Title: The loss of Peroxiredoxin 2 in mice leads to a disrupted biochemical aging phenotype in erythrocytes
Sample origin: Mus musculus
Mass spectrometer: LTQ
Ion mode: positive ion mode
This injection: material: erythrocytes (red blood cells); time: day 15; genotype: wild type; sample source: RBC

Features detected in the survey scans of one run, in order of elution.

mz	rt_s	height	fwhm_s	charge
702.3	309	2.9e4	4	-
333.2	309	2.5e4	5	-
570.3	309	2.5e4	4	-
858.3	309	2.4e4	2	-
637.3	309	2.4e4	5	-
694.3	309	2.2e4	3	-
808.3	309	1.8e4	3	-
481.2	309	1.6e4	3	-
467.1	309	1.6e4	3	-
583.4	309	1.4e4	4	-
631.7	309	1.1e4	3	-
861.1	309	9.9e3	3	-
319.3	310	6.7e4	2	-
292.2	310	5.5e4	2	-
695.2	310	5.1e4	2	-
259.2	310	4.9e4	3	-
676.8	310	4.9e4	2	1
329.3	310	4.6e4	3	-
537.7	310	4.0e4	2	1
443.6	310	3.7e4	5	-
616.3	310	3.3e4	5	1
541.5	310	3.1e4	2	-
586.4	310	2.4e4	2	-
719.4	310	2.2e4	2	-
340.3	310	2.1e4	6	-
720.4	310	2.0e4	2	1
638.4	310	1.7e4	6	1
474.3	310	1.6e4	3	-
501.3	310	1.2e4	5	-
468.4	310	6.0e4	3	1
243.3	310	5.0e4	3	-
537.1	310	4.6e4	2	-
351.2	310	4.3e4	3	-
381.3	310	3.6e4	2	-
621.5	310	3.1e4	3	-
540.2	310	2.2e4	5	-
904.1	310	1.6e4	4	-
715.2	310	1.0e4	2	-
398.1	310	6.7e4	2	-
784.4	310	4.7e4	2	-
350.2	310	4.5e4	4	-
315.2	311	3.8e4	13	-
755.4	311	2.9e4	2	-
520.3	311	2.0e4	4	-
530.3	311	1.3e4	13	-
477.4	311	6.2e4	2	1
785.7	311	2.4e4	6	-
812.6	311	2.1e4	3	-
622.5	311	2.1e4	5	-
432.1	311	1.8e4	3	-
612.1	311	1.6e4	9	-
645.2	312	6.7e4	2	-
489.4	312	5.8e4	3	-
744.3	312	3.6e4	2	-
810.1	312	3.5e4	4	-
467.5	312	3.5e4	2	-
455.4	312	2.5e4	3	-
487.2	312	2.1e4	2	-
463.5	312	2.1e4	7	-
757.6	312	1.1e4	3	-
794.2	312	6.6e4	4	-
776.4	312	5.5e4	2	-
836.9	312	5.4e4	3	-
213.2	312	5.4e4	6	-
838.4	312	5.1e4	3	-
643.0	312	5.0e4	3	1
373.4	312	4.0e4	4	-
774.6	312	2.4e4	4	-
588.3	312	2.0e4	8	-
716.4	312	1.9e4	6	-
562.3	312	1.9e4	3	-
546.5	312	1.3e4	3	-
864.5	312	1.0e4	3	-
464.1	312	4.6e4	3	-
993.0	312	3.3e4	2	-
465.3	312	3.2e4	3	-
437.2	312	2.8e4	3	-
738.7	312	2.5e4	2	-
649.7	312	2.4e4	3	-
593.0	312	2.2e4	3	-
802.6	312	2.0e4	2	-
458.1	312	2.0e4	3	-
544.4	312	2.0e4	6	-
818.3	312	1.6e4	8	-
674.3	312	1.5e4	3	-
686.0	312	1.4e4	3	-
118.3	312	1.2e4	6	-
888.6	312	1.1e4	3	-
493.4	312	1.1e4	3	-
514.5	313	1.7e4	3	-
519.2	313	1.7e4	4	-
751.3	313	1.7e4	5	-
711.2	313	1.3e4	3	-
665.3	313	1.3e4	4	-
702.8	313	1.2e4	2	-
629.3	313	1.1e4	2	-
887.7	313	1.1e4	3	-
413.2	313	6.7e4	10	-
409.7	313	5.9e4	2	-
235.2	313	5.2e4	2	-
281.2	313	4.8e4	2	-
211.2	313	2.8e4	3	-
237.2	313	2.6e4	5	-
801.4	313	2.3e4	4	-
653.3	313	1.9e4	5	-
471.2	313	1.8e4	3	-
650.4	313	1.8e4	4	-
725.4	313	1.0e4	3	-
810.5	314	5.2e4	3	-
201.0	314	5.0e4	14	-
565.4	314	2.3e4	2	-
904.0	314	2.3e4	3	-
808.5	314	1.9e4	2	-
132.2	314	1.5e4	5	-
578.4	314	1.3e4	2	-
193.2	314	1.1e4	3	-
506.0	314	9.1e3	4	-
507.4	314	8.6e3	4	-
239.2	314	3.9e4	6	-
791.5	314	3.9e4	2	1
552.1	314	3.6e4	2	-
428.3	314	2.9e4	6	-
548.3	314	2.5e4	5	-
249.2	314	2.5e4	4	-
263.4	314	2.4e4	4	-
416.5	314	2.3e4	2	-
773.5	314	1.9e4	6	-
444.3	314	1.9e4	5	-
795.9	314	1.8e4	2	-
494.5	314	1.3e4	3	-
691.3	314	1.1e4	4	-
452.6	314	1.1e4	2	-
531.3	314	1.0e4	3	-
358.2	314	7.4e4	5	-
180.2	314	3.9e4	26	-
333.5	314	2.6e4	5	-
250.1	314	2.2e4	4	-
550.9	314	2.1e4	3	-
449.3	314	2.1e4	12	-
486.3	314	1.5e4	5	-
678.4	314	1.3e4	4	-
148.2	314	1.1e4	4	-
722.6	314	8.5e3	4	-
258.1	315	7.6e4	2	-
259.3	315	6.9e4	4	-
660.3	315	6.9e4	2	1
345.2	315	5.6e4	2	-
242.2	315	3.3e4	3	-
265.2	315	2.9e4	5	-
386.3	315	2.4e4	4	-
568.3	315	2.2e4	3	-
164.2	315	2.2e4	6	-
263.2	315	1.9e4	10	-
687.1	315	1.3e4	5	-
690.4	315	1.2e4	3	-
560.4	315	1.2e4	6	-
590.1	315	3.5e4	3	-
868.9	315	2.6e4	3	-
787.6	315	2.4e4	4	-
782.5	315	2.4e4	2	-
504.3	315	2.3e4	10	-
174.2	315	2.2e4	13	-
591.3	315	2.2e4	10	1
266.3	315	2.0e4	4	-
733.7	315	1.9e4	3	-
758.3	315	1.9e4	2	-
730.5	315	1.7e4	6	-
226.5	315	1.4e4	4	-
757.4	315	1.2e4	4	-
538.6	315	9.7e3	5	-
832.2	315	7.2e4	16	-
838.9	315	5.2e4	4	-
310.2	315	4.8e4	2	-
165.0	315	4.5e4	6	-
805.6	315	4.2e4	3	1
217.2	315	3.8e4	14	-
374.1	315	3.7e4	4	-
334.2	315	3.5e4	6	-
547.3	315	3.2e4	8	-
546.2	315	3.2e4	4	-
866.2	315	3.0e4	4	-
700.3	315	2.4e4	4	-
780.5	315	2.2e4	10	-
737.4	315	2.2e4	4	-
620.4	315	1.7e4	3	-
601.4	315	1.6e4	9	-
194.4	315	1.5e4	6	-
458.3	315	1.2e4	3	-
276.1	316	5.8e4	2	-
524.2	316	2.0e4	4	-
877.9	316	2.0e4	8	-
771.6	316	1.8e4	4	-
573.8	316	1.8e4	2	-
452.0	316	1.4e4	3	-
709.1	316	1.4e4	4	-
221.2	316	1.4e4	5	-
826.7	316	1.3e4	2	-
563.1	316	1.2e4	2	-
867.1	316	5.6e4	4	1
754.1	316	3.9e4	3	-
404.4	316	3.5e4	5	-
285.3	316	3.4e4	8	-
267.2	316	3.4e4	5	-
195.1	316	2.6e4	16	-
535.1	316	1.9e4	3	-
751.7	317	7.0e4	2	-
344.2	317	6.1e4	2	-
852.1	317	5.6e4	2	-
750.6	317	4.0e4	2	-
723.2	317	3.5e4	1	-
674.4	317	2.9e4	3	-
739.3	317	2.7e4	7	-
572.4	317	2.4e4	2	-
656.8	317	1.9e4	8	-
745.0	317	1.7e4	2	-
250.2	317	1.6e4	11	-
605.5	317	1.4e4	3	-
515.5	317	7.7e3	6	-
828.9	317	7.5e4	2	-
227.2	317	6.4e4	6	-
337.1	317	6.3e4	5	-
286.2	317	5.1e4	10	-
756.1	317	2.2e4	4	-
485.3	317	1.5e4	5	-
552.9	317	1.3e4	4	-
127.2	317	1.2e4	4	-
580.0	317	8.6e3	3	-
829.8	318	7.4e4	4	-
713.1	318	7.2e4	1	-
296.1	318	7.0e4	4	-
408.1	318	4.4e4	10	-
451.2	318	3.3e4	9	-
578.3	318	3.0e4	6	-
596.4	318	2.3e4	10	-
436.9	318	7.6e4	7	-
295.4	318	7.1e4	3	-
477.3	318	6.6e4	3	-
610.2	318	5.2e4	11	-
828.2	318	3.9e4	5	-
293.2	318	3.8e4	7	-
874.5	318	3.2e4	3	1
798.5	318	2.6e4	9	-
294.3	318	2.5e4	8	-
825.5	318	2.4e4	8	-
178.2	318	2.4e4	25	-
406.6	318	2.0e4	2	-
743.0	318	1.9e4	4	-
595.4	318	1.7e4	4	-
698.6	318	1.7e4	4	-
549.7	318	1.4e4	3	-
116.2	318	1.0e4	6	-
602.5	318	8.4e3	2	-
728.1	318	5.5e4	2	-
723.6	318	5.2e4	2	-
722.7	318	5.0e4	2	-
388.3	318	3.5e4	12	-
114.2	318	3.2e4	16	-
618.1	318	2.7e4	3	-
735.3	318	2.6e4	1	-
799.5	318	2.4e4	8	1
839.3	318	2.4e4	4	-
878.7	318	2.3e4	5	-
772.6	318	2.2e4	3	-
672.5	318	1.9e4	3	-
514.2	318	1.8e4	4	-
509.4	318	1.8e4	2	-
608.1	318	1.8e4	6	-
888.1	318	1.6e4	4	-
192.2	318	1.2e4	6	-
728.8	319	7.3e4	2	1
831.7	319	6.4e4	6	-
414.2	319	4.7e4	4	-
830.6	319	4.6e4	6	-
234.1	319	4.5e4	13	-
415.3	319	4.5e4	4	-
256.2	319	4.2e4	11	-
826.0	319	3.2e4	4	-
697.2	319	2.8e4	2	-
876.7	319	2.5e4	6	-
690.4	319	2.4e4	4	-
840.1	319	2.4e4	4	-
803.5	319	2.0e4	2	-
673.2	319	1.8e4	4	-
603.3	319	1.7e4	3	-
525.3	319	1.6e4	3	-
576.6	319	1.3e4	3	-
623.4	319	1.3e4	6	-
589.8	319	1.2e4	5	-
143.2	319	1.2e4	15	-
393.2	319	3.2e4	10	-
688.3	319	2.9e4	5	-
540.1	319	2.8e4	3	-
874.7	319	2.2e4	4	1
744.5	319	2.2e4	2	-
807.4	319	2.1e4	9	-
638.1	319	1.9e4	3	-
824.8	319	1.9e4	3	-
179.3	319	1.9e4	16	-
615.6	319	1.9e4	7	-
680.3	319	1.6e4	4	-
233.2	319	1.6e4	4	-
497.3	319	1.4e4	2	-
553.9	319	1.3e4	4	-
881.4	319	1.3e4	4	-
147.2	319	4.2e4	26	-
725.5	319	2.3e4	2	-
483.6	319	2.0e4	4	-
608.5	319	2.0e4	3	-
160.3	319	1.9e4	7	-
534.3	319	1.7e4	5	-
222.3	319	1.7e4	6	-
219.2	319	1.6e4	8	-
557.6	319	1.3e4	4	-
522.4	320	7.1e4	4	1
727.6	320	5.0e4	2	-
378.2	320	4.9e4	4	-
371.4	320	4.3e4	4	-
447.3	320	3.2e4	10	-
574.3	320	3.0e4	5	-
373.4	320	2.6e4	11	-
641.5	320	2.4e4	2	-
809.6	320	2.4e4	5	-
537.9	320	2.2e4	4	-
282.2	320	2.0e4	11	-
508.3	320	1.7e4	3	-
741.2	320	1.7e4	8	-
709.5	320	1.7e4	6	-
149.1	320	1.7e4	10	-
495.3	320	1.5e4	7	-
766.0	320	1.5e4	3	-
539.3	320	1.4e4	10	-
191.2	320	1.3e4	6	-
169.1	320	5.0e4	9	-
511.4	320	3.5e4	4	-
269.2	320	3.3e4	15	-
510.3	320	3.1e4	7	-
129.1	320	3.1e4	14	-
710.6	320	2.8e4	6	-
519.4	320	2.7e4	8	-
497.6	320	2.5e4	4	-
823.3	320	2.5e4	4	-
575.3	320	2.1e4	3	-
755.4	320	2.0e4	3	-
513.2	320	2.0e4	4	-
702.3	320	1.9e4	4	-
706.2	320	1.8e4	3	-
220.1	320	1.6e4	11	-
904.7	320	1.6e4	7	-
537.3	320	1.5e4	2	-
572.2	320	1.5e4	5	-
756.5	321	7.2e4	4	-
292.1	321	6.8e4	2	-
506.2	321	5.7e4	2	-
244.2	321	4.1e4	6	-
758.5	321	3.6e4	2	1
586.4	321	2.8e4	5	-
744.0	321	2.0e4	4	-
670.4	321	1.8e4	3	-
247.2	321	1.8e4	9	-
545.1	321	1.5e4	3	-
901.3	321	1.2e4	4	-
295.2	321	5.4e4	8	-
786.5	321	3.6e4	4	-
830.1	321	3.0e4	4	-
500.2	321	2.5e4	4	-
707.7	321	2.4e4	3	-
644.3	321	2.3e4	4	-
560.5	321	1.9e4	5	-
773.7	321	1.8e4	6	-
163.2	321	1.7e4	12	-
594.7	321	1.6e4	4	-
613.3	321	1.5e4	3	-
425.4	322	5.5e4	4	-
432.3	322	4.1e4	5	-
638.4	322	4.0e4	2	-
461.3	322	3.7e4	2	1
810.3	322	3.6e4	5	-
609.7	322	3.2e4	2	-
668.5	322	3.0e4	3	-
268.2	322	2.7e4	20	-
704.3	322	2.2e4	11	1
822.4	322	2.2e4	4	-
573.4	322	2.0e4	8	-
252.3	322	1.6e4	5	-
561.6	322	1.5e4	6	-
271.2	322	5.4e4	4	-
796.5	322	4.9e4	9	-
343.3	322	4.4e4	6	-
241.2	322	4.3e4	8	-
223.2	322	2.8e4	20	-
881.6	322	2.2e4	3	-
876.2	322	2.2e4	2	-
104.2	322	2.0e4	6	-
848.5	322	1.9e4	4	-
748.4	322	1.6e4	6	-
790.5	322	1.5e4	6	-
501.4	322	1.5e4	7	-
785.5	322	7.3e4	2	-
382.2	322	7.2e4	6	-
289.3	322	5.6e4	4	-
